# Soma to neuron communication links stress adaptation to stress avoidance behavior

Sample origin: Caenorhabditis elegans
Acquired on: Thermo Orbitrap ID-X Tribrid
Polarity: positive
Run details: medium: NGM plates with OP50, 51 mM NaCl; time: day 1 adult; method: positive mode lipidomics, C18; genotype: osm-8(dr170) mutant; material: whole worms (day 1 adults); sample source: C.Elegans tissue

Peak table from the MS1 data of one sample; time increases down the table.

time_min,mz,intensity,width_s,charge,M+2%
6.58,774.5065,1.2e5,8,-,-
6.58,784.5491,1.1e5,18,-,-
6.58,584.6956,1.0e5,11,-,-
6.61,864.4940,3.1e5,9,1,-
6.61,823.5674,2.7e5,24,1,-
6.61,849.0220,2.7e5,6,-,-
6.61,837.5280,2.3e5,8,2,-
6.61,640.7448,1.8e5,9,3,-
6.61,913.6427,1.8e5,9,1,-
6.61,943.6522,1.7e5,6,-,-
6.61,961.6143,1.1e5,11,-,-
6.61,811.5678,1.0e5,41,-,-
6.63,383.3883,5.0e5,8,-,-
6.63,800.5802,4.7e5,21,1,-
6.63,584.0276,1.6e5,9,-,-
6.63,694.4679,1.3e5,8,-,-
6.63,927.6583,1.3e5,8,-,-
6.63,644.4944,1.0e5,20,-,-
6.63,262.1649,9.9e4,183,-,-
6.66,810.5282,4.7e5,8,1,-
6.66,875.5384,3.1e5,12,2,-
6.66,854.5899,2.6e5,11,1,-
6.66,776.5430,1.5e5,32,1,-
6.66,489.3980,1.2e5,40,-,-
6.66,722.4987,1.1e5,11,-,-
6.68,810.5641,2.0e5,26,-,-
6.68,504.2802,9.9e4,172,-,-
6.71,772.5126,1.6e5,8,1,-
6.71,840.5716,1.0e5,21,-,-
6.73,562.3581,1.0e5,169,-,-
6.76,786.5640,5.3e5,11,1,-
6.76,566.4411,1.5e5,6,-,-
6.76,1011.9926,1.0e5,17,3,-
6.78,829.5833,6.1e5,8,-,-
6.78,830.5893,5.7e5,15,-,-
6.78,820.5482,3.8e5,9,1,-
6.78,842.5772,3.4e5,8,1,-
6.78,827.5668,1.8e5,6,1,-
6.78,502.3373,1.1e5,131,-,-
6.78,536.3064,9.8e4,128,-,-
6.81,726.5067,2.9e5,11,1,-
6.81,391.2521,1.1e5,131,-,-
6.81,759.4973,1.0e5,12,2,-
6.84,955.9450,2.5e5,11,-,-
6.84,956.6139,1.7e5,12,-,-
6.84,353.1570,1.0e5,21,-,-
6.86,384.3835,5.4e5,17,1,-
6.86,831.5932,3.1e5,14,-,-
6.86,714.5068,2.9e5,12,1,-
6.86,812.5222,1.2e5,6,-,-
6.86,1432.9127,1.2e5,8,2,-
6.86,309.1307,1.2e5,84,-,-
6.89,774.5047,1.2e5,11,-,-
6.89,756.5169,9.8e4,17,-,-
6.91,446.3111,2.3e5,234,1,-
6.91,744.5173,1.2e5,62,-,-
6.94,762.5641,1.9e5,12,1,-
6.94,842.5905,1.4e5,8,-,-
6.94,397.1832,1.2e5,58,-,-
6.96,446.3627,1.5e5,6,-,-
6.96,346.2587,1.1e5,132,-,-
6.99,294.1910,1.9e5,132,-,-
6.99,814.5939,1.3e5,21,-,-
6.99,386.2900,1.2e5,68,-,-
6.99,267.1200,9.8e4,125,-,-
7.01,456.4410,2.0e5,6,-,-
7.01,333.3515,1.4e5,6,-,-
7.01,670.4682,1.2e5,8,-,-
7.04,784.4910,8.7e5,8,1,18
7.04,836.5429,2.4e5,8,1,-
7.04,802.4879,1.9e5,9,1,-
7.04,698.4985,1.9e5,8,1,-
7.04,826.5586,1.2e5,9,-,-
7.04,433.2543,1.1e5,78,-,-
7.06,702.5065,6.6e5,8,1,-
7.06,860.5908,4.5e5,8,1,-
7.06,823.5664,2.1e5,11,-,-
7.06,716.9596,1.2e5,9,2,-
7.09,956.2794,2.7e5,12,-,-
7.09,717.2107,2.4e5,12,2,-
7.09,460.2540,1.1e5,82,-,-
7.11,812.5796,3.1e5,12,1,-
7.11,318.2274,1.8e5,137,-,-
7.11,304.2117,1.6e5,135,-,-
7.11,1433.9146,1.6e5,6,-,-
7.11,955.6104,1.6e5,26,-,-
7.11,416.3005,1.5e5,163,-,-
7.14,352.2329,3.5e5,82,-,-
7.14,758.5328,2.8e5,20,1,-
7.14,780.5169,2.3e5,11,-,-
7.14,778.5587,1.4e5,18,-,-
7.14,540.3380,1.0e5,52,-,-
7.16,422.3992,2.3e5,6,-,-
7.16,899.2278,2.0e5,11,3,-
7.19,466.4253,3.7e5,8,-,-
7.19,1348.3390,1.3e5,12,2,-
7.19,674.9236,1.3e5,15,-,-
7.19,750.5069,1.2e5,8,-,-
7.19,345.1519,1.1e5,32,-,-
7.22,812.5199,2.4e5,14,1,-
7.22,696.4833,1.1e5,6,-,-
7.22,350.2536,1.0e5,81,-,-
7.24,724.5142,1.3e5,8,-,-
7.24,1087.6476,1.2e5,6,1,-
7.24,276.1440,1.0e5,120,-,-
7.27,836.5787,2.4e5,12,1,-
7.27,816.5535,1.2e5,9,-,-
7.29,800.5800,6.4e5,11,1,-
7.29,798.5279,6.2e5,8,1,-
7.29,886.6063,5.2e5,9,1,-
7.29,762.5638,1.4e5,14,-,-
7.29,271.1903,1.3e5,184,-,-
7.29,272.1856,1.2e5,400,-,-
7.29,526.4103,1.1e5,9,-,-
7.32,707.5930,3.1e5,8,-,-
7.32,832.6059,2.1e5,18,1,-
7.32,441.2093,1.1e5,108,-,-
7.32,316.2481,1.1e5,140,-,-
7.34,584.4519,9.5e5,9,1,-
7.34,419.3858,5.9e5,9,1,-
7.34,442.4617,4.8e5,8,1,-
7.34,830.5887,2.6e5,6,-,-
7.34,414.4304,2.3e5,8,-,-
7.34,874.5438,2.1e5,6,-,-
7.34,788.5216,1.1e5,6,-,-
7.37,478.3889,2.5e5,87,-,-
7.37,361.3828,2.1e5,6,-,-
7.37,742.5282,1.6e5,26,-,-
7.39,344.2430,1.9e5,134,-,-
7.39,449.2942,1.2e5,291,-,-
7.42,399.3831,3.1e5,9,-,-
7.42,905.5144,2.6e5,8,1,-
7.42,883.5329,2.0e5,6,-,-
7.42,328.2118,1.1e5,170,-,-
7.44,916.5482,3.4e5,9,1,-
7.44,774.5044,3.0e5,9,1,-
7.44,888.5168,2.4e5,11,1,-
7.44,406.2798,2.2e5,132,-,-
7.44,690.5066,1.6e5,18,1,-
7.44,929.5432,1.5e5,6,-,-
7.44,476.3216,1.4e5,201,-,-
7.44,397.3212,1.1e5,14,-,-
7.44,358.2952,1.1e5,283,-,-
7.47,760.5485,3.4e5,8,1,-
7.47,703.5097,1.1e5,8,-,-
7.49,372.3091,4.0e5,14,-,-
7.49,366.3729,3.3e5,12,1,-
7.49,372.2744,1.3e5,281,-,-
7.49,816.6107,1.2e5,14,-,-
7.52,760.4907,7.9e5,8,1,14
7.54,741.5256,5.4e5,27,-,-
7.54,722.4753,2.0e5,8,1,-
7.54,362.2537,1.5e5,399,-,-
7.54,474.2695,1.2e5,298,-,-
7.54,342.2274,1.1e5,129,-,-
7.54,647.4221,1.1e5,8,-,-
7.57,788.5798,3.4e5,11,1,17
7.57,710.4911,1.2e5,17,-,-
7.60,812.5798,2.6e5,12,-,-
7.62,800.5198,8.3e5,14,1,11
7.62,800.5798,4.0e5,12,-,-
7.62,886.3993,3.3e5,9,1,-
7.62,869.3717,2.4e5,11,1,-
7.62,927.4253,1.3e5,9,1,-
7.62,255.1954,1.0e5,522,-,-
7.65,914.4307,3.5e5,11,1,-
7.65,852.5739,3.2e5,9,1,-
7.65,836.5885,2.3e5,8,1,55
7.65,828.5119,1.9e5,6,-,-
7.65,838.5351,1.5e5,11,1,-
7.67,728.5223,9.9e5,11,1,-
7.67,886.6064,8.0e5,8,1,21
7.67,1101.7008,1.1e5,11,2,-
7.72,758.5326,1.8e5,11,1,-
7.72,776.5431,1.1e5,11,-,-
7.72,830.2914,9.6e4,9,-,-
7.75,760.5486,4.0e5,6,1,-
7.75,1107.0549,1.3e5,8,-,-
7.75,774.5283,1.1e5,6,-,-
7.77,814.5954,1.9e5,23,1,-
7.77,690.5066,1.7e5,11,-,-
7.77,678.7551,1.3e5,11,3,-
7.77,786.5280,1.2e5,6,-,-
7.77,788.0050,1.1e5,11,-,-
7.80,711.4942,8.7e5,8,1,10
7.80,786.5068,7.1e5,8,1,-
7.80,740.5459,3.1e5,8,1,-
7.80,1017.1275,1.9e5,11,2,-
7.80,458.2747,1.3e5,230,-,-
7.80,675.4231,9.6e4,6,-,-
7.82,817.4989,2.0e5,8,-,-
7.82,368.2278,1.6e5,78,-,-
7.82,854.5688,1.4e5,8,-,-
7.82,795.5172,1.3e5,8,-,-
7.82,840.5750,1.2e5,15,-,-
7.82,405.2675,1.1e5,70,-,-
7.85,346.2224,5.8e5,342,-,-
7.85,334.2224,4.0e5,304,-,-
7.85,412.3784,1.1e5,6,-,-
7.88,466.3008,2.0e5,82,-,-
7.88,834.5639,1.9e5,9,-,-
7.90,836.5793,2.6e5,9,1,-
7.90,314.1961,1.3e5,178,-,-
7.93,710.4755,3.4e5,9,1,-
7.93,414.2847,1.1e5,79,-,-
7.93,788.5432,1.1e5,14,-,-
7.95,737.5103,5.3e5,9,1,17
7.95,1483.0039,2.0e5,6,1,-
7.95,888.5604,1.1e5,8,-,-
7.98,454.4616,1.7e5,6,-,-
7.98,707.5694,1.6e5,6,-,-
8.00,472.4724,1.2e5,6,-,-
8.00,827.0379,1.0e5,11,-,-
8.03,816.5530,5.6e5,14,1,15
8.03,842.5096,1.7e5,12,1,-
8.03,815.5414,1.2e5,11,2,-
8.03,891.6578,1.1e5,11,-,-
8.03,504.3530,1.1e5,158,-,-
8.03,698.4755,1.1e5,8,-,-
8.05,804.5144,2.7e5,12,1,-
8.05,852.5513,2.1e5,11,1,-
8.05,760.5476,1.5e5,8,-,-
8.05,888.6228,1.5e5,6,-,-
8.05,666.4282,9.9e4,12,-,-
8.08,824.5909,6.8e5,8,1,19
8.08,354.3730,3.7e5,6,-,-
8.08,788.2571,1.4e5,6,-,-
8.10,802.5957,3.7e5,14,1,-
8.10,788.0054,1.7e5,8,-,-
8.10,766.5838,1.7e5,11,-,-
8.13,839.5544,4.6e5,8,1,-
8.13,736.4913,2.7e5,9,1,-
8.13,745.7189,1.1e5,15,-,-
8.13,867.5858,1.1e5,6,-,-
8.13,745.9687,1.1e5,17,-,-
8.13,844.5091,9.8e4,6,-,-
8.15,786.5066,2.4e5,8,1,-
8.15,776.5195,2.1e5,12,1,-
8.15,814.5014,1.6e5,9,-,-
8.18,705.5540,2.4e5,12,1,-
8.18,993.9552,1.5e5,12,3,-
8.18,327.1413,1.2e5,53,-,-
8.18,1490.4308,1.0e5,11,-,-
8.20,348.2380,3.2e5,46,-,-
8.23,836.5795,1.9e5,11,1,-
8.23,365.2365,1.0e5,79,-,-
8.26,435.3807,4.7e5,9,1,-
8.26,888.5594,4.0e5,8,1,-
8.26,395.3883,2.5e5,8,-,-
8.26,796.5118,1.9e5,8,-,-
8.26,750.5272,1.5e5,5,-,-
8.26,397.1832,1.3e5,23,-,-
8.26,353.1570,9.6e4,30,-,-
8.31,788.5432,2.0e5,6,-,-
8.31,412.3058,1.2e5,9,-,-
8.33,454.4618,1.3e5,8,-,-
8.33,377.2284,1.0e5,43,-,-
8.36,790.5382,2.1e5,9,1,-
8.36,409.2629,1.0e5,38,-,-
8.38,800.5435,2.6e5,11,1,-
8.38,427.3780,1.2e5,18,-,-
8.41,480.4773,7.1e5,8,1,-
8.43,818.5693,4.5e5,9,1,-
8.43,767.6138,1.9e5,8,-,-
8.43,726.5031,1.2e5,15,-,-
8.46,447.3467,3.5e5,9,1,-
8.46,492.4047,2.1e5,9,-,-
8.46,686.4751,2.0e5,6,-,-
8.46,410.3992,1.4e5,12,-,-
8.46,830.5273,1.3e5,11,-,-
8.46,269.1385,1.2e5,84,-,-
8.46,528.4774,1.1e5,8,-,-
8.48,411.4195,5.3e5,8,1,-
8.48,752.5221,4.1e5,11,1,-
8.48,814.5955,2.8e5,9,1,-
8.48,830.6208,2.0e5,11,1,-
8.51,888.6220,7.6e5,11,1,17
8.53,838.6069,1.9e5,9,1,-
8.53,760.5485,1.8e5,20,-,-
8.53,800.5915,1.3e5,8,1,-
8.56,802.5353,4.9e5,36,-,-
8.56,514.4829,4.2e5,8,1,-
8.56,1398.0191,3.2e5,6,1,-
8.56,362.2976,3.0e5,8,2,-
8.56,783.5629,2.0e5,38,-,-
8.56,902.5750,1.4e5,9,-,-
8.56,814.5590,1.3e5,15,1,-
8.56,417.2594,9.7e4,103,-,-
8.58,1360.0031,1.7e5,6,1,-
8.58,1348.0035,1.4e5,6,-,-
8.58,784.4888,1.1e5,8,-,-
8.61,914.5748,9.1e5,8,1,-
8.61,724.4909,7.5e5,8,1,-
8.61,897.5485,1.1e5,6,1,-
8.61,919.5299,1.1e5,6,-,-
8.64,674.4751,2.6e5,11,1,-
8.64,836.5791,1.7e5,9,-,-
8.64,351.2212,9.6e4,40,-,-
8.66,858.4819,6.6e5,11,1,28
8.66,899.5086,3.5e5,11,1,29
8.66,776.5195,1.1e5,8,-,-
8.66,863.4374,1.1e5,9,1,-
8.69,886.5131,8.4e5,11,1,25
8.69,390.2486,5.0e5,132,-,-
8.69,776.5434,2.4e5,9,1,-
8.69,928.5603,1.3e5,8,1,-
8.69,400.2328,1.2e5,41,-,-
8.71,827.5544,3.0e5,9,-,-
8.71,738.5278,1.0e5,15,-,-
8.74,712.4910,3.7e5,9,1,-
8.76,803.5394,3.0e5,15,-,-
8.79,878.5758,1.5e5,8,-,-
8.81,828.5512,9.2e5,11,1,-
8.81,792.5148,2.7e5,11,-,-
8.81,893.6728,1.2e5,8,-,-
8.84,864.6217,4.8e5,9,1,19
8.84,764.5431,1.9e5,8,-,-
8.84,909.6690,1.1e5,8,-,-
8.86,804.0463,2.2e5,6,-,-
8.86,826.6081,1.5e5,11,-,-
8.86,879.6586,1.4e5,9,1,-
8.86,874.5569,1.4e5,8,-,-
8.86,831.5134,1.3e5,8,-,-
8.86,415.7538,9.8e4,6,-,-
8.86,644.4941,9.6e4,122,-,-
8.89,827.6096,1.3e5,9,-,-
8.89,896.5387,1.2e5,11,-,-
8.89,888.6217,1.2e5,9,-,-
8.89,840.5511,1.0e5,11,-,-
8.91,852.5513,2.3e5,9,-,-
8.91,762.5639,2.2e5,9,1,-
8.94,692.5222,5.4e5,11,1,-
8.96,724.4908,2.7e5,11,-,-
8.99,978.7602,1.1e5,14,-,-
8.99,283.1149,9.7e4,29,-,-
9.02,726.5297,1.8e5,6,-,-
9.02,814.5590,1.4e5,9,1,-
9.02,409.2631,9.9e4,29,-,-
9.04,654.5301,3.0e5,8,-,-
9.07,662.4753,3.9e5,9,1,-
9.07,478.3008,2.4e5,32,-,-
9.07,274.2012,1.1e5,274,-,-
9.09,788.5220,6.8e5,9,1,-
9.09,826.5589,6.2e5,8,1,-
9.09,377.2282,9.8e4,27,-,-
9.12,790.5353,5.2e5,11,1,-
9.12,700.4908,4.4e5,12,1,-
9.12,740.5200,1.4e5,21,1,-
9.12,1144.7304,9.8e4,6,-,-
9.14,750.5063,4.8e5,11,1,-
9.14,444.2589,1.1e5,37,-,-
9.17,847.6029,4.4e5,8,1,-
9.17,437.3454,2.6e5,32,-,-
9.17,492.3162,1.4e5,30,-,-
9.19,778.5358,6.2e5,9,1,-
9.19,434.2746,2.8e5,35,1,-
9.19,422.2747,2.4e5,35,-,-
9.19,814.6067,2.1e5,9,-,-
9.19,578.3531,1.1e5,29,-,-
9.22,364.2329,5.9e5,33,-,-
9.22,408.2590,4.5e5,32,-,-
9.22,885.5478,4.3e5,8,1,-
9.22,907.5301,3.7e5,8,1,-
9.22,352.2329,3.5e5,32,-,-
9.22,625.5188,2.8e5,8,1,-
9.22,476.2851,2.4e5,34,-,-
9.22,928.5902,1.7e5,6,-,-
9.22,490.3373,1.7e5,32,-,-
9.22,430.2797,1.6e5,37,-,-
9.22,426.2696,1.2e5,30,-,-
9.22,449.2941,1.1e5,29,-,-
9.22,726.4216,1.1e5,8,-,-
9.22,480.3165,1.1e5,32,-,-
9.22,488.2852,1.0e5,32,-,-
9.22,576.3372,1.0e5,17,-,-
9.24,712.4908,3.1e5,9,1,-
9.24,930.6059,2.4e5,8,1,-
9.24,466.3008,2.0e5,29,-,-
9.24,520.3112,1.8e5,34,-,-
9.24,490.2644,1.1e5,70,-,-
9.32,738.5067,5.1e5,9,1,-
9.32,790.5588,3.0e5,8,1,-
9.32,688.4907,3.0e5,11,-,-
9.35,441.4664,1.6e5,8,-,-
9.37,854.5666,4.0e5,9,1,-
9.37,752.5164,2.4e5,14,1,-
9.37,890.6373,1.3e5,8,-,-
9.40,407.4246,6.1e5,8,1,-
9.40,470.4928,4.5e5,6,-,-
9.40,612.4832,4.1e5,8,1,-
9.40,447.4170,4.0e5,8,1,-
9.40,764.5219,2.7e5,9,1,-
9.42,802.5355,1.0e6,8,1,11
9.42,790.5352,8.4e5,11,1,-
9.42,796.5752,3.2e5,14,-,-
9.42,442.4616,2.3e5,8,-,-
9.42,727.5100,1.5e5,8,-,-
9.45,838.6064,5.2e5,8,1,-
9.45,826.6069,4.3e5,8,1,-
9.45,783.5624,4.2e5,8,-,-
